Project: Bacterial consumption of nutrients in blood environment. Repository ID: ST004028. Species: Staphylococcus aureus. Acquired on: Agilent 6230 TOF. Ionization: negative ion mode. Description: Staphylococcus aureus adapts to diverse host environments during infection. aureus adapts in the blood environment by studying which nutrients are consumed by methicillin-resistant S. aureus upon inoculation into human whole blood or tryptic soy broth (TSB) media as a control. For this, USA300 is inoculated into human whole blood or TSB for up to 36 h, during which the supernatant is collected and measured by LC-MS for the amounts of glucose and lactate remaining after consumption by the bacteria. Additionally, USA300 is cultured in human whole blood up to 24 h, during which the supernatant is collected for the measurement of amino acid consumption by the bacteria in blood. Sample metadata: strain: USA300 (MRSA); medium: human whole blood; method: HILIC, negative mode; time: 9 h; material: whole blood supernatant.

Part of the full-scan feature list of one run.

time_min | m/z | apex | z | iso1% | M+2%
1.38 | 275.089 | 7.2e4 | - | - | -
1.38 | 222.789 | 7.1e4 | - | - | -
1.38 | 469.230 | 6.7e4 | - | - | -
1.38 | 241.116 | 6.4e4 | - | - | -
1.38 | 319.063 | 5.4e4 | - | - | -
1.38 | 224.788 | 5.2e4 | - | - | -
1.38 | 320.062 | 5.2e4 | 1 | 34 | -
1.38 | 288.875 | 4.6e4 | - | - | -
1.38 | 290.872 | 4.5e4 | - | - | -
1.40 | 197.806 | 1.5e6 | - | - | -
1.40 | 195.809 | 1.2e6 | - | - | -
1.40 | 199.803 | 7.7e5 | - | - | -
1.40 | 263.080 | 5.4e5 | - | - | -
1.40 | 265.076 | 2.0e5 | - | - | -
1.40 | 201.800 | 1.7e5 | - | - | -
1.40 | 172.840 | 1.5e5 | - | - | -
1.40 | 362.147 | 1.5e5 | - | - | -
1.40 | 182.022 | 1.1e5 | - | - | -
1.40 | 958.971 | 1.0e5 | - | - | -
1.40 | 193.814 | 7.2e4 | - | - | -
1.40 | 213.002 | 7.1e4 | - | - | -
1.40 | 363.141 | 7.0e4 | - | - | -
1.40 | 185.029 | 6.8e4 | - | - | -
1.40 | 296.064 | 5.4e4 | - | - | -
1.40 | 455.212 | 4.6e4 | - | - | -
1.40 | 248.074 | 4.0e4 | - | - | -
1.40 | 198.806 | 3.9e4 | - | - | -
1.40 | 184.021 | 3.9e4 | - | - | -
1.40 | 209.807 | 3.7e4 | - | - | -
1.41 | 80.974 | 9.8e6 | 1 | 1 | 36
1.41 | 132.867 | 5.5e5 | - | - | -
1.41 | 200.096 | 2.9e5 | - | - | -
1.41 | 202.093 | 1.9e5 | 1 | 12 | 21
1.41 | 348.131 | 1.6e5 | - | - | -
1.41 | 92.927 | 9.1e4 | - | - | -
1.41 | 160.840 | 8.6e4 | - | - | -
1.41 | 162.837 | 8.0e4 | - | - | -
1.41 | 155.864 | 7.5e4 | 1 | 14 | -
1.41 | 94.924 | 6.3e4 | - | - | -
1.41 | 70.945 | 5.9e4 | - | - | -
1.41 | 303.058 | 5.6e4 | - | - | -
1.41 | 72.942 | 4.2e4 | - | - | -
1.41 | 223.045 | 3.4e4 | - | - | -
1.41 | 164.834 | 3.3e4 | - | - | -
1.43 | 179.054 | 3.5e5 | - | - | -
1.43 | 243.060 | 1.2e5 | - | - | -
1.43 | 169.832 | 9.5e4 | - | - | -
1.43 | 175.980 | 9.0e4 | - | - | -
1.43 | 193.027 | 8.0e4 | - | - | -
1.43 | 167.835 | 6.1e4 | - | - | -
1.43 | 217.022 | 5.0e4 | - | - | -
1.43 | 138.860 | 3.2e4 | - | - | -
1.45 | 359.048 | 1.7e5 | 1 | 16 | -
1.46 | 170.831 | 2.6e6 | - | - | -
1.46 | 172.829 | 2.2e6 | 1 | 7 | 48
1.46 | 168.835 | 1.7e6 | - | - | -
1.46 | 171.831 | 1.6e5 | - | - | -
1.46 | 232.831 | 6.6e4 | - | - | -
1.46 | 175.828 | 5.8e4 | - | - | -
1.46 | 230.835 | 5.3e4 | - | - | -
1.46 | 234.829 | 4.8e4 | - | - | -
1.48 | 175.031 | 6.3e4 | - | - | -
1.48 | 411.091 | 5.8e4 | - | - | -
1.48 | 422.097 | 5.0e4 | - | - | -
1.48 | 334.047 | 3.6e4 | - | - | -
1.50 | 335.048 | 5.7e5 | 1 | 16 | -
1.50 | 167.019 | 3.3e5 | 1 | 10 | -
1.50 | 202.996 | 1.7e5 | 1 | 8 | 34
1.50 | 347.083 | 6.8e4 | - | - | -
1.50 | 346.080 | 3.7e4 | - | - | -
1.50 | 377.059 | 3.6e4 | - | - | -
1.50 | 569.253 | 3.5e4 | 1 | 34 | -
1.51 | 433.025 | 1.6e5 | 1 | 16 | -
1.51 | 491.230 | 1.1e5 | 1 | 28 | -
1.51 | 505.243 | 8.9e4 | - | - | -
1.51 | 479.196 | 8.8e4 | 1 | 29 | 12
1.51 | 384.943 | 5.1e4 | - | - | -
1.51 | 477.214 | 4.9e4 | - | - | -
1.51 | 195.047 | 4.8e4 | - | - | -
1.51 | 367.101 | 4.7e4 | - | - | -
1.51 | 487.211 | 4.0e4 | - | - | -
1.51 | 235.044 | 3.7e4 | - | - | -
1.51 | 501.222 | 3.6e4 | - | - | -
1.51 | 650.961 | 3.4e4 | - | - | -
1.51 | 199.968 | 3.2e4 | - | - | -
1.53 | 134.892 | 6.2e5 | - | - | -
1.53 | 136.888 | 2.4e5 | - | - | -
1.53 | 166.013 | 1.6e5 | - | - | -
1.53 | 275.017 | 6.8e4 | - | - | -
1.53 | 379.069 | 6.4e4 | - | - | -
1.53 | 507.226 | 5.0e4 | - | - | -
1.53 | 482.933 | 4.1e4 | - | - | -
1.53 | 535.220 | 3.9e4 | 1 | 34 | -
1.53 | 447.202 | 3.2e4 | - | - | -
1.55 | 233.013 | 3.1e5 | - | - | -
1.55 | 207.013 | 1.2e5 | 1 | 9 | -
1.55 | 252.986 | 9.6e4 | - | - | -
1.55 | 187.005 | 6.5e4 | 1 | 20 | -
1.55 | 133.990 | 6.2e4 | - | - | -
1.55 | 297.047 | 5.0e4 | - | - | -
1.55 | 254.980 | 4.5e4 | - | - | -
1.55 | 279.051 | 4.5e4 | - | - | -
1.55 | 533.207 | 3.8e4 | 1 | 33 | -
1.56 | 226.011 | 8.6e5 | - | - | -
1.56 | 580.909 | 1.5e5 | 1 | 8 | 5
1.56 | 138.971 | 9.2e4 | - | - | -
1.56 | 678.886 | 6.0e4 | - | - | -
1.56 | 232.832 | 4.8e4 | 1 | 23 | 68
1.56 | 230.835 | 3.9e4 | - | - | -
1.58 | 168.980 | 2.7e5 | 1 | 5 | -
1.58 | 78.958 | 1.7e5 | - | - | -
1.58 | 307.006 | 1.3e5 | 1 | 9 | -
1.58 | 304.991 | 7.2e4 | 1 | 17 | -
1.60 | 132.946 | 1.1e6 | - | - | -
1.60 | 96.969 | 1.1e6 | - | - | -
1.60 | 134.942 | 4.6e5 | - | - | -
1.60 | 390.898 | 2.7e5 | - | - | -
1.60 | 210.963 | 1.8e5 | - | - | -
1.60 | 412.881 | 1.7e5 | - | - | -
1.60 | 510.857 | 1.0e5 | - | - | -
1.60 | 231.966 | 6.9e4 | - | - | -
1.60 | 630.816 | 6.2e4 | - | - | -
1.60 | 225.005 | 6.0e4 | - | - | -
1.60 | 112.936 | 5.7e4 | - | - | -
1.60 | 208.953 | 4.5e4 | - | - | -
1.60 | 454.121 | 4.3e4 | - | - | -
1.60 | 314.905 | 4.3e4 | - | - | -
1.60 | 196.952 | 3.9e4 | - | - | -
1.60 | 526.832 | 3.7e4 | - | - | -
1.60 | 210.912 | 3.6e4 | - | - | -
1.60 | 233.947 | 3.6e4 | - | - | -
1.61 | 325.076 | 4.1e4 | - | - | -
1.61 | 728.793 | 3.9e4 | - | - | -
1.61 | 1017.971 | 3.3e4 | 1 | 25 | -
1.65 | 1057.897 | 3.4e4 | - | - | -
1.66 | 222.967 | 2.8e5 | 1 | 4 | -
1.66 | 352.046 | 2.4e5 | - | - | -
1.66 | 124.989 | 1.9e5 | - | - | -
1.66 | 1055.894 | 7.7e4 | - | - | -
1.66 | 192.956 | 6.7e4 | - | - | -
1.68 | 254.069 | 2.1e5 | - | - | -
1.68 | 263.993 | 2.1e5 | - | - | -
1.68 | 514.282 | 3.4e4 | - | - | -
1.68 | 94.980 | 3.3e4 | - | - | -
1.70 | 144.922 | 3.6e5 | 1 | 14 | 5
1.70 | 115.919 | 3.7e4 | - | - | -
1.70 | 1065.924 | 3.4e4 | 1 | 40 | -
1.70 | 265.999 | 3.3e4 | - | - | -
1.71 | 460.950 | 2.6e5 | 1 | 8 | 4
1.71 | 439.015 | 6.0e4 | 1 | 13 | -
1.71 | 453.032 | 5.7e4 | - | - | -
1.71 | 621.227 | 4.3e4 | - | - | -
1.71 | 649.152 | 4.1e4 | - | - | -
1.73 | 362.973 | 7.0e5 | 1 | 8 | 3
1.73 | 551.174 | 2.7e5 | 1 | 26 | 7
1.73 | 355.053 | 1.7e5 | 1 | 14 | 5
1.73 | 341.038 | 1.7e5 | 1 | 13 | -
1.73 | 569.252 | 5.3e4 | 1 | 34 | -
1.73 | 313.043 | 4.2e4 | - | - | -
1.73 | 583.265 | 3.7e4 | - | - | -
1.73 | 555.239 | 3.7e4 | 1 | 41 | -
1.73 | 411.020 | 3.6e4 | - | - | -
1.75 | 264.996 | 3.9e5 | - | - | -
1.75 | 250.971 | 1.9e5 | - | - | -
1.75 | 433.025 | 1.5e5 | 1 | 16 | -
1.75 | 243.059 | 1.2e5 | 1 | 13 | -
1.75 | 263.016 | 1.2e5 | - | - | -
1.75 | 287.994 | 9.3e4 | - | - | -
1.75 | 650.231 | 4.5e4 | 1 | 35 | -
1.75 | 321.023 | 4.2e4 | - | - | -
1.75 | 454.113 | 3.3e4 | - | - | -
1.76 | 311.167 | 6.6e5 | 1 | 20 | 7
1.76 | 199.037 | 5.8e5 | 1 | 8 | 40
1.76 | 325.182 | 5.3e5 | 1 | 20 | 8
1.76 | 277.032 | 3.6e5 | 1 | 9 | -
1.76 | 335.048 | 3.1e5 | 1 | 19 | -
1.76 | 491.230 | 3.0e5 | 1 | 27 | -
1.76 | 179.054 | 2.5e5 | - | - | -
1.76 | 167.019 | 2.4e5 | - | - | -
1.76 | 505.245 | 2.3e5 | 1 | 32 | -
1.76 | 339.198 | 1.7e5 | 1 | 23 | 9
1.76 | 477.216 | 1.3e5 | 1 | 28 | -
1.76 | 209.029 | 9.6e4 | 1 | 12 | -
1.76 | 152.994 | 9.3e4 | - | - | -
1.76 | 254.912 | 9.1e4 | - | - | -
1.76 | 165.037 | 7.2e4 | - | - | -
1.76 | 202.996 | 7.1e4 | - | - | -
1.76 | 333.058 | 5.2e4 | - | - | -
1.76 | 272.923 | 5.2e4 | - | - | -
1.76 | 475.231 | 4.9e4 | 1 | 28 | -
1.76 | 318.884 | 4.8e4 | - | - | -
1.76 | 397.127 | 4.4e4 | - | - | -
1.76 | 256.912 | 4.3e4 | - | - | -
1.76 | 238.918 | 4.2e4 | - | - | -
1.76 | 375.014 | 4.2e4 | - | - | -
1.76 | 461.215 | 4.0e4 | 1 | 27 | -
1.76 | 336.889 | 3.8e4 | - | - | -
1.76 | 261.037 | 3.6e4 | - | - | -
1.76 | 581.990 | 3.2e4 | - | - | -
1.78 | 364.055 | 7.4e5 | 1 | 16 | 8
